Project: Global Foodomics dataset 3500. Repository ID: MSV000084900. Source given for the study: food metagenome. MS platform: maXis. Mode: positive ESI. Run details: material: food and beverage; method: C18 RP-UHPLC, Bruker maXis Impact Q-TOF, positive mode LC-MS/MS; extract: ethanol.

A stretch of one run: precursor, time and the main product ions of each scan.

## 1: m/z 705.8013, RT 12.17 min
705.802 999
417.247 75
452.295 68
663.450 65
409.271 58
475.286 58
452.771 57
351.229 56
690.464 56
690.120 52

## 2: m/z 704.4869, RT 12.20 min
475.291 999
690.139 969
539.344 777
438.300 718
701.477 718
702.155 688
452.288 681
690.461 681
510.331 659
495.269 599

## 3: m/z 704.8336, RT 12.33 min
438.288 999
701.815 951
467.814 936
496.322 919
525.350 817
447.298 745
505.339 738
467.314 682
621.419 658

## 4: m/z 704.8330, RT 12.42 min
505.336 999
701.804 927
380.245 775
409.260 759
438.293 759
525.854 759
175.137 711
583.408 639
554.374 616

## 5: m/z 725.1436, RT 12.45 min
725.149 999
685.434 140
686.444 66
706.152 63
709.475 57
721.830 53
706.492 51
475.285 49
597.397 48

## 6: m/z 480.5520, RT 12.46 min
480.551 999
478.501 40

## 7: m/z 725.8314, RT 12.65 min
725.832 999
685.447 103
438.293 50
409.268 46
157.103 45
389.252 38
505.349 35
117.095 32
496.334 32
447.299 32

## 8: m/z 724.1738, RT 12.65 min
685.439 999
686.443 419
389.252 353
186.133 327
505.342 319
679.447 307
